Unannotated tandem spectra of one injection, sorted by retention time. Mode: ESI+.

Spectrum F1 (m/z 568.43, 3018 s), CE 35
551.57/10% 550.80/5% 477.30/100% 476.29/38% 431.38/10%
430.37/8% 429.39/4% 416.39/4% 363.28/4% 339.35/39%
338.24/29% 337.57/5% 324.29/3% 277.24/3% 210.27/3%
209.25/5% 198.17/4% 197.20/5% 187.23/4% 185.20/4%
175.28/4%

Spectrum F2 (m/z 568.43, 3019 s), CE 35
550.44/4% 549.57/5% 477.26/16% 476.26/100% 458.32/5%
430.38/9% 429.33/4% 339.35/8% 338.15/50% 277.29/3%
221.24/4% 211.35/3% 209.15/5% 197.19/5% 185.26/3%

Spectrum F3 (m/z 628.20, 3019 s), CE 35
610.37/25% 609.52/25% 608.76/10% 592.76/37% 591.98/5%
591.13/4% 444.88/39% 428.92/5% 370.96/100% 355.14/45%
297.07/4% 281.06/4% 267.05/6% 240.62/4% 223.11/32%
207.14/16% 191.08/7%

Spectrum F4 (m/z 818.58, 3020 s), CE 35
802.22/4% 800.83/13% 783.55/12% 782.57/3% 780.91/4%
765.32/8% 758.34/5% 677.75/6% 677.09/7% 639.54/100%
638.80/7% 621.47/23% 618.19/4% 609.47/5% 547.52/8%
529.55/4% 499.47/3% 361.25/9% 359.33/7% 337.47/4%
335.36/69% 269.33/4%

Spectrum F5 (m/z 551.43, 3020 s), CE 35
536.45/10% 533.45/100% 495.42/23% 429.31/31% 413.42/13%
411.29/27% 399.37/10% 397.29/16% 345.39/15% 321.22/9%
319.15/9% 301.16/9% 289.45/10% 283.16/11% 275.31/11%
265.32/14% 237.29/12% 223.27/11% 209.23/12% 187.33/9%
175.17/9% 173.16/9%

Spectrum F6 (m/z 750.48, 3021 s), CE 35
732.47/100% 731.70/91% 730.84/38% 715.19/53% 714.53/85%
694.24/59% 687.39/73% 686.48/44% 669.51/48% 655.12/37%
617.41/27% 615.63/29% 609.41/27% 591.44/39% 590.50/45%
551.02/29% 536.49/32% 497.38/52% 493.50/37% 473.35/31%
453.31/26% 452.50/34%

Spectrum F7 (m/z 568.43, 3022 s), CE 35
550.41/7% 549.37/8% 477.36/18% 476.28/100% 475.65/10%
458.21/5% 430.32/13% 429.32/8% 415.38/4% 370.94/4%
339.27/9% 338.16/54% 323.22/5% 265.17/3% 223.27/4%
221.26/3% 209.23/6% 197.16/6% 187.19/4% 185.21/4%
183.12/3% 175.24/3%

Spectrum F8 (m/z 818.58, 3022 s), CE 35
800.96/26% 799.60/7% 783.50/13% 782.57/8% 765.39/4%
677.54/14% 639.48/100% 638.58/8% 621.64/10% 611.64/4%
555.31/3% 531.46/5% 497.05/5% 477.42/3% 361.36/5%
337.43/8% 335.38/48% 333.24/4% 287.37/3% 261.23/4%

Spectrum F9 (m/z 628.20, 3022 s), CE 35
610.40/17% 609.55/32% 608.58/4% 592.66/30% 591.78/7%
565.20/4% 497.51/4% 445.08/33% 444.44/5% 429.01/5%
388.71/5% 370.96/100% 355.03/48% 297.05/5% 281.12/5%
267.05/13% 223.11/30% 207.07/18% 190.99/5%

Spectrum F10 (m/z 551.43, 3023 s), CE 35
533.40/100% 495.49/27% 477.20/13% 451.23/13% 439.39/13%
429.33/19% 413.41/10% 411.23/22% 397.38/16% 359.40/16%
357.26/10% 347.35/12% 345.44/20% 321.20/10% 307.20/10%
289.28/12% 279.30/11% 263.38/10% 223.33/15% 209.28/12%
197.25/11% 175.21/11%

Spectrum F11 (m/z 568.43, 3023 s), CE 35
551.43/9% 550.74/4% 536.40/5% 477.32/100% 476.33/51%
459.25/5% 431.43/11% 430.36/14% 416.51/3% 339.31/41%
338.26/34% 337.65/7% 324.27/3% 323.29/4% 224.29/4%
223.13/4% 221.24/4% 209.31/6% 197.16/5% 195.23/4%
187.23/4% 185.20/4%

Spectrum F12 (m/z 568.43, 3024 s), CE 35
550.44/8% 549.34/5% 477.33/19% 476.24/100% 430.28/10%
429.41/5% 371.09/3% 339.26/8% 338.25/51% 323.27/3%
239.28/4% 237.21/3% 223.22/4% 221.16/3% 209.19/4%
197.24/4% 171.13/3%

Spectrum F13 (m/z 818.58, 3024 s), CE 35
801.37/12% 800.67/8% 799.84/9% 783.51/13% 782.82/14%
714.86/5% 677.50/6% 639.48/100% 621.48/23% 554.35/4%
547.29/6% 543.67/4% 531.46/4% 497.37/5% 492.04/4%
361.24/11% 337.26/5% 335.37/76% 333.30/4% 287.37/4%
285.22/6% 269.24/4%

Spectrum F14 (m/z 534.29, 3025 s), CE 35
489.09/100% 383.14/6% 369.05/12% 293.21/5%

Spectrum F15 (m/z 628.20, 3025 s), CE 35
610.19/23% 609.29/23% 608.18/3% 592.87/31% 592.11/11%
444.88/38% 429.05/6% 375.17/5% 370.94/100% 355.06/42%
296.93/3% 281.13/3% 267.10/10% 223.02/33% 207.14/17%
191.04/8%

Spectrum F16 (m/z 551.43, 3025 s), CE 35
533.42/100% 495.30/52% 477.44/13% 467.31/11% 459.38/10%
453.36/12% 451.49/13% 429.33/41% 411.40/33% 397.34/10%
375.36/12% 359.43/17% 349.49/10% 345.36/15% 331.13/13%
283.19/12% 267.25/10% 265.31/16% 237.20/11% 223.26/19%
211.20/12% 175.14/15%

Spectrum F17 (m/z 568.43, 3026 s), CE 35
550.41/6% 549.42/6% 477.30/20% 476.30/100% 475.70/12%
458.44/4% 431.39/3% 430.34/10% 429.37/7% 415.47/3%
339.35/11% 338.29/37% 337.65/7% 323.38/4% 239.40/4%
235.14/4% 223.19/3% 211.22/4% 209.26/4% 197.26/7%
185.28/3% 173.26/3%

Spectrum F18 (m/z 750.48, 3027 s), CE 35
732.82/78% 731.88/26% 731.17/80% 715.42/93% 713.81/29%
704.30/100% 697.31/27% 687.02/31% 669.58/83% 668.88/25%
661.40/30% 649.77/40% 638.04/43% 598.40/25% 557.07/24%
553.17/31% 548.14/29% 513.06/25% 495.35/46% 494.13/40%
379.48/35% 309.42/30%

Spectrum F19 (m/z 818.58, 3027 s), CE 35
801.24/12% 800.23/8% 783.04/21% 639.53/100% 621.48/16%
587.11/4% 547.45/13% 361.30/5% 337.27/6% 335.39/52%
287.35/5%

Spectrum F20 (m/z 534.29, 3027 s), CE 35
489.05/100% 383.20/6% 369.15/10% 293.16/6%

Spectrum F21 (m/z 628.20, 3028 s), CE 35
610.17/9% 609.31/22% 608.49/3% 592.62/36% 582.93/4%
535.26/4% 497.49/4% 444.97/39% 429.00/6% 375.29/5%
374.05/4% 370.97/100% 355.12/45% 297.17/3% 281.19/4%
267.10/8% 225.07/4% 223.06/27% 207.13/15% 191.01/4%

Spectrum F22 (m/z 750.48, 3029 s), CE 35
731.54/4% 715.44/61% 714.69/11% 697.39/8% 661.41/3%
553.45/100% 535.38/14% 461.47/6%

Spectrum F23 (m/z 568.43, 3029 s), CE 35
550.36/6% 476.21/100% 458.26/4% 430.47/8% 429.56/6%
415.39/4% 338.31/45% 337.65/7% 277.31/3% 209.28/4%
197.18/5% 187.20/3%

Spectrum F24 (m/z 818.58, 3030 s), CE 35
801.84/5% 801.03/23% 783.13/23% 765.05/5% 748.03/4%
639.54/100% 621.49/12% 587.26/3% 565.48/7% 547.47/11%
511.34/3% 497.18/5% 495.13/5% 465.40/3% 446.04/4%
361.36/4% 337.27/4% 335.38/48% 287.27/7%

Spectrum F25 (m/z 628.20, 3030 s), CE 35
610.12/24% 609.25/20% 592.47/36% 583.17/3% 535.48/3%
444.95/36% 428.99/10% 388.59/7% 371.03/100% 355.07/42%
296.94/4% 281.20/7% 267.02/6% 225.04/3% 223.15/29%
207.05/18% 191.12/4%

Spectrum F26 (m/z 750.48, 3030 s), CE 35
732.91/63% 719.43/19% 716.48/18% 715.45/43% 708.52/37%
705.39/100% 702.04/23% 691.56/18% 688.75/18% 688.10/27%
669.35/46% 656.58/17% 635.56/22% 632.67/35% 605.52/35%
549.12/26% 540.77/18% 495.67/25% 460.93/14% 399.37/19%
392.41/23% 238.66/25%

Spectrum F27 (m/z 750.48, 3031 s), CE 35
732.62/4% 731.49/5% 730.46/4% 715.44/64% 714.71/10%
697.40/8% 679.36/5% 661.41/3% 553.41/100% 535.38/17%
461.42/8% 443.40/3%

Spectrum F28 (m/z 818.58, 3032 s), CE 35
801.30/8% 800.38/8% 799.39/5% 796.96/3% 783.60/5%
782.97/10% 772.22/3% 639.52/100% 621.52/20% 529.33/4%
497.16/4% 495.47/3% 473.12/4% 361.31/6% 337.35/9%
335.29/51% 287.47/3%

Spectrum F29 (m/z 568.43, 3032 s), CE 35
550.41/8% 476.23/100% 458.42/4% 430.29/10% 429.43/5%
415.48/3% 338.25/49% 337.53/5% 323.26/4% 277.36/3%
237.21/3% 211.22/3% 209.32/4% 197.20/5% 187.29/3%
185.17/3%

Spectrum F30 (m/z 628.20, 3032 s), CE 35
610.29/14% 609.35/16% 608.73/7% 592.77/31% 591.95/5%
535.01/3% 444.87/40% 428.98/6% 388.68/3% 370.94/100%
355.22/39% 267.14/9% 224.98/3% 223.12/28% 207.04/12%
191.09/5%

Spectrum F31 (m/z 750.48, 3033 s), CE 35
733.65/100% 733.01/48% 720.73/16% 715.54/19% 706.44/14%
705.28/65% 701.50/20% 688.23/44% 687.23/31% 670.57/26%
669.32/39% 662.67/22% 630.09/18% 607.86/29% 597.53/20%
589.30/17% 468.46/16% 375.35/16% 339.28/16% 295.26/15%
287.40/18% 270.34/16%

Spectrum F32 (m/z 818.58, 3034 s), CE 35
800.89/3% 783.24/11% 639.47/100% 621.47/18% 547.52/6%
361.34/4% 337.32/7% 335.28/42%

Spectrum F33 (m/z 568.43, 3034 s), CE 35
550.46/9% 476.23/100% 458.32/5% 430.31/9% 429.57/7%
415.37/4% 338.21/57% 323.34/4% 277.30/3% 223.11/3%
221.25/3% 211.24/4% 209.20/6% 197.19/5% 187.25/4%
185.22/3% 183.26/3% 175.15/3%

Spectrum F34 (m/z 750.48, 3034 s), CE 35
733.23/59% 732.58/100% 731.53/86% 730.90/43% 714.91/50%
713.52/51% 707.79/30% 705.37/33% 704.25/48% 703.36/33%
696.66/34% 686.37/45% 673.39/37% 668.91/45% 663.42/30%
650.16/42% 649.01/36% 611.77/29% 521.44/31% 506.26/39%
494.44/33% 469.43/45%

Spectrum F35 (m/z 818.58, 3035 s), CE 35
802.34/15% 801.50/18% 784.25/21% 781.41/9% 772.90/8%
766.51/6% 765.41/7% 761.56/12% 738.48/6% 719.40/7%
678.43/16% 640.42/100% 631.30/8% 622.52/15% 557.34/7%
497.92/7% 473.38/8% 372.17/12% 362.37/10% 343.67/15%
336.41/38% 335.26/41%

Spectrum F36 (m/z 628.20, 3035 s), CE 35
610.21/17% 609.42/21% 608.47/5% 592.63/41% 591.85/8%
535.41/3% 444.99/45% 428.81/7% 391.89/3% 375.31/9%
374.13/4% 371.00/100% 355.19/48% 297.03/7% 281.08/5%
267.04/9% 240.57/4% 223.11/37% 207.11/17% 191.03/5%

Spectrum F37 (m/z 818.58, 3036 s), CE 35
783.46/9% 639.46/100% 621.58/16% 547.58/5% 497.25/4%
361.40/4% 337.38/6% 335.29/44%

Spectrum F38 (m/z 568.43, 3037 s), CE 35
550.46/7% 549.78/4% 476.25/100% 458.33/4% 430.42/9%
429.46/5% 371.00/4% 362.03/3% 338.19/55% 209.15/5%
197.18/6% 187.23/4% 185.13/4%

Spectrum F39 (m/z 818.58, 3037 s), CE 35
802.77/21% 801.58/61% 799.76/23% 784.43/18% 747.31/19%
688.02/10% 678.38/20% 668.48/12% 640.86/9% 640.24/100%
626.04/12% 548.81/19% 547.59/10% 496.54/12% 472.18/17%
434.44/13% 337.83/32% 336.28/44% 335.24/39% 334.50/15%
298.28/15% 283.10/13%

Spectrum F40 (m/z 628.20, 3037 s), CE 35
610.41/13% 609.57/25% 608.75/4% 592.65/36% 444.96/32%
428.98/4% 388.62/4% 375.37/4% 370.96/100% 355.05/42%
297.06/5% 281.18/4% 267.15/7% 240.17/4% 223.12/30%
207.17/12% 191.14/5%

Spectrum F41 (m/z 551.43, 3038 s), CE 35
533.51/100% 532.82/23% 495.40/34% 477.48/11% 459.35/14%
453.37/12% 429.35/42% 411.27/21% 399.40/12% 397.45/13%
359.35/14% 345.29/23% 343.32/11% 333.27/11% 321.27/12%
293.38/11% 283.31/12% 275.26/15% 223.27/12% 209.16/13%
187.15/12% 175.22/15%

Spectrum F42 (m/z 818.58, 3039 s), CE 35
783.28/9% 639.44/100% 621.48/16% 547.44/5% 497.25/4%
361.34/4% 337.42/5% 335.26/39%

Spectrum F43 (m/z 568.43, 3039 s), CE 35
550.33/10% 476.21/100% 458.28/6% 430.36/8% 429.53/7%
338.20/51% 209.08/6% 197.16/5% 187.17/3% 185.20/4%

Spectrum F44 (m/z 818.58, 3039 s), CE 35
802.35/14% 801.39/46% 800.49/16% 784.51/33% 783.48/19%
766.49/27% 745.55/12% 731.56/11% 696.46/11% 678.37/25%
650.34/10% 640.45/100% 639.46/34% 622.57/25% 597.51/9%
456.35/11% 427.67/12% 338.42/15% 337.30/12% 336.19/53%
335.18/60% 266.36/9%

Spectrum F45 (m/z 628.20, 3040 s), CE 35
610.32/16% 609.69/22% 608.99/10% 592.65/35% 591.74/8%
554.27/3% 535.12/4% 444.89/47% 429.02/9% 388.56/4%
375.26/7% 374.37/6% 370.99/100% 355.21/36% 341.09/4%
339.31/3% 297.12/5% 281.16/6% 267.14/9% 223.15/37%
207.06/16% 191.04/4%

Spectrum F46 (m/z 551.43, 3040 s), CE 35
533.38/100% 495.44/19% 467.48/9% 459.41/9% 457.39/9%
429.30/31% 411.38/19% 397.38/17% 359.22/13% 349.10/8%
345.36/17% 335.28/9% 333.44/10% 331.27/10% 289.19/9%
275.23/11% 265.28/12% 223.23/12% 213.26/9% 209.20/9%
197.03/14% 175.29/9%

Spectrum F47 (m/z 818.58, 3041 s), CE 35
801.01/3% 783.19/10% 639.44/100% 621.55/17% 547.50/5%
361.38/4% 337.40/6% 335.31/37%

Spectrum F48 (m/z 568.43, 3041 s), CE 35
550.49/11% 476.26/100% 458.35/3% 430.54/6% 429.82/11%
415.42/3% 338.27/53% 337.53/5% 261.30/3% 237.10/5%
223.18/3% 209.26/4% 197.17/5% 185.19/4%

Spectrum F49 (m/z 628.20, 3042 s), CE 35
611.33/4% 610.39/17% 609.45/43% 592.82/46% 592.14/25%
563.81/3% 535.10/7% 444.98/44% 444.20/4% 429.01/5%
375.24/5% 371.16/100% 370.55/23% 355.04/55% 296.98/6%
281.17/6% 267.12/14% 240.81/4% 225.21/4% 223.14/42%
207.18/21% 191.05/7%

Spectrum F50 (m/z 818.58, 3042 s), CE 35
818.95/7% 802.48/35% 801.42/44% 784.60/13% 760.27/8%
755.90/9% 747.60/11% 640.50/100% 639.59/42% 622.61/16%
576.34/10% 564.00/9% 548.48/7% 530.51/8% 520.73/9%
363.41/8% 337.65/10% 336.35/20% 335.34/48% 317.14/8%
311.28/6% 287.16/8%

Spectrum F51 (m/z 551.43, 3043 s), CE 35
533.39/100% 495.40/29% 477.43/12% 467.48/14% 453.35/15%
443.51/11% 439.47/12% 429.43/25% 411.39/18% 373.39/12%
359.40/15% 357.34/11% 345.46/13% 303.29/11% 293.31/13%
283.28/13% 265.32/12% 223.18/15% 211.29/11% 197.23/13%
195.12/10% 175.24/12%

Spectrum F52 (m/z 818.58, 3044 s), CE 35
783.19/9% 639.42/100% 621.46/16% 547.56/5% 361.34/4%
337.32/8% 335.31/35%

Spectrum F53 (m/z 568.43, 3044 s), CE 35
550.48/8% 549.50/3% 476.27/100% 458.32/5% 430.36/10%
429.40/6% 338.24/43% 337.49/6% 323.30/4% 277.31/3%
221.20/3% 211.27/3% 209.15/5% 197.21/6% 187.23/3%
185.24/4%

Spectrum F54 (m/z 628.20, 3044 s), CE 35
610.23/16% 609.54/16% 608.93/9% 592.66/43% 553.64/4%
535.53/4% 444.96/36% 428.82/6% 375.33/6% 370.99/100%
355.15/48% 296.94/4% 281.07/5% 267.17/11% 223.15/34%
207.14/19% 191.22/6%

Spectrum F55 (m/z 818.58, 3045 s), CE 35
802.13/13% 801.14/15% 784.21/14% 783.50/17% 774.97/12%
728.35/11% 641.12/23% 640.38/100% 639.61/18% 630.68/9%
622.23/31% 527.57/11% 510.84/13% 479.53/8% 475.37/8%
338.49/20% 337.29/9% 336.28/11% 335.38/27% 296.54/8%
292.62/8% 287.23/9%

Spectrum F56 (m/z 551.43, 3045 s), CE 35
533.33/100% 495.43/30% 467.79/9% 459.33/11% 457.50/9%
429.39/30% 415.46/14% 411.33/30% 399.31/13% 359.25/12%
345.35/16% 333.30/9% 331.36/9% 283.28/14% 267.35/11%
265.39/10% 235.20/8% 221.20/10% 211.34/12% 209.14/8%
197.16/12% 175.24/13%

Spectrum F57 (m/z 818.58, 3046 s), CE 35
801.22/5% 783.45/8% 639.39/100% 621.46/17% 547.41/6%
361.25/4% 355.07/4% 337.35/9% 335.30/36%

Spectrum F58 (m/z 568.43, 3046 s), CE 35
551.28/4% 550.44/10% 549.56/4% 476.30/100% 475.69/9%
458.46/4% 430.41/11% 429.40/7% 370.97/4% 338.22/55%
323.26/3% 275.28/3% 237.28/3% 209.26/5% 197.16/6%
187.27/4% 185.15/4% 175.19/4%

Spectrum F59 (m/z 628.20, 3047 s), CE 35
610.07/26% 609.16/18% 592.71/33% 591.99/15% 552.99/3%
444.91/40% 428.97/7% 388.93/3% 375.25/4% 371.05/100%
355.04/43% 297.26/3% 281.07/4% 267.00/8% 240.49/3%
223.09/30% 207.17/22% 191.10/6%

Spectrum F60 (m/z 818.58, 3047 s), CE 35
801.63/16% 800.93/25% 787.69/7% 784.02/16% 723.43/7%
640.44/100% 639.65/45% 638.67/8% 628.16/9% 622.27/24%
601.46/8% 595.16/7% 594.08/11% 540.39/9% 528.54/10%
500.43/7% 490.49/7% 362.46/9% 353.13/8% 337.22/13%
336.27/17% 335.36/41%

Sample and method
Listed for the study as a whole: Physcomitrium patens, blank sample
Acquired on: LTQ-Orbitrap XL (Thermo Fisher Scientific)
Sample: treatment: 15N treatment; organism: Physcomitrium patens; tissue: gametophore; strain: Gransden
Project: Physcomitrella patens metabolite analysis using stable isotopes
